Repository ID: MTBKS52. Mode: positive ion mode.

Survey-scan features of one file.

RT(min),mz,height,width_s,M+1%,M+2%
16.41,124.089,1.7e1,22,-,-
16.41,480.457,1.7e1,5,-,-
16.41,699.661,1.5e1,5,-,-
16.41,715.202,1.4e1,5,-,-
16.41,261.135,1.4e1,4,-,-
16.41,491.436,1.3e1,3,-,-
16.41,602.574,4.8e1,8,-,-
16.41,678.665,4.5e1,6,-,-
16.41,607.605,4.1e1,4,-,-
16.41,609.620,3.8e1,9,-,-
16.41,681.680,3.4e1,6,-,-
16.41,683.637,2.0e1,3,-,-
16.41,484.389,1.8e1,4,-,-
16.41,186.986,1.7e1,7,-,-
16.41,129.991,1.2e1,5,-,-
16.42,554.565,5.0e1,10,-,-
16.42,146.987,4.3e1,23,-,-
16.42,674.657,3.8e1,21,-,-
16.42,633.614,3.5e1,4,-,-
16.42,579.565,3.5e1,4,-,-
16.42,700.676,2.3e1,7,-,-
16.42,514.532,1.9e1,6,-,-
16.42,141.981,1.8e1,4,-,-
16.42,832.660,1.7e1,4,-,-
16.42,723.678,1.6e1,4,-,-
16.42,731.680,1.6e1,5,-,-
16.42,500.517,1.0e1,8,-,-
16.43,631.613,2.9e1,6,-,-
16.43,443.333,2.9e1,4,-,-
16.43,687.663,2.5e1,5,-,-
16.43,339.344,2.2e1,4,-,-
16.43,599.542,2.2e1,4,-,-
16.43,243.895,2.0e1,6,-,-
16.43,102.093,1.9e1,5,-,-
16.43,719.718,1.8e1,5,-,-
16.43,415.314,1.5e1,6,-,-
16.43,794.572,1.2e1,4,-,-
16.44,686.647,3.1e1,6,-,-
16.44,788.618,2.2e1,5,-,-
16.44,610.202,2.1e1,3,-,-
16.44,927.258,1.4e1,3,-,-
16.44,765.509,1.1e1,4,-,-
16.45,649.645,3.6e1,6,-,-
16.45,526.534,3.5e1,6,-,-
16.45,600.554,3.1e1,6,-,-
16.45,629.571,3.1e1,8,-,-
16.45,534.500,3.0e1,8,-,-
16.45,498.504,2.7e1,5,-,-
16.45,571.508,2.1e1,4,-,-
16.45,625.652,2.1e1,6,-,-
16.45,751.551,1.7e1,5,-,-
16.45,384.352,1.5e1,10,-,-
16.46,675.638,3.5e1,6,-,-
16.46,112.092,2.8e1,16,-,-
16.46,546.503,2.7e1,5,-,-
16.46,547.500,2.6e1,5,-,-
16.46,722.764,1.4e1,5,-,-
16.46,406.341,5.0e1,5,-,-
16.46,524.519,4.3e1,30,-,-
16.46,588.551,3.6e1,16,-,-
16.46,445.321,3.2e1,8,-,-
16.46,575.532,2.8e1,4,-,-
16.46,561.512,2.3e1,4,-,-
16.46,652.581,2.2e1,6,-,-
16.46,558.511,1.7e1,4,-,-
16.46,355.279,1.6e1,4,-,-
16.46,339.358,1.4e1,4,-,-
16.47,524.527,3.5e1,6,-,-
16.47,565.551,3.5e1,6,-,-
16.47,391.295,2.7e1,6,-,-
16.47,732.722,2.4e1,6,-,-
16.47,598.630,2.4e1,7,-,-
16.47,407.326,1.7e1,3,-,-
16.47,141.987,1.7e1,4,-,-
16.48,607.588,4.9e1,4,-,-
16.48,401.291,3.6e1,10,-,-
16.48,686.653,3.5e1,13,-,-
16.48,313.237,2.7e1,5,-,-
16.48,656.625,2.7e1,5,-,-
16.48,597.612,2.6e1,4,-,-
16.48,506.471,2.0e1,12,-,-
16.48,149.030,1.5e1,7,-,-
16.48,703.695,1.3e1,5,-,-
16.49,676.682,4.6e1,8,-,-
16.50,406.335,5.0e1,11,-,-
16.50,591.560,4.7e1,9,-,-
16.50,704.691,3.5e1,9,-,-
16.50,706.720,2.8e1,7,-,-
16.50,586.536,2.7e1,8,-,-
16.50,528.420,2.2e1,4,-,-
16.50,496.481,2.2e1,3,-,-
16.50,584.629,2.0e1,4,-,-
16.50,724.660,1.9e1,5,-,-
16.50,112.089,1.6e1,4,-,-
16.51,624.635,5.0e1,7,-,-
16.51,593.583,4.4e1,3,-,-
16.51,313.243,2.7e1,4,-,-
16.51,710.678,2.4e1,4,-,-
16.51,521.482,2.2e1,5,-,-
16.51,480.450,2.0e1,6,-,-
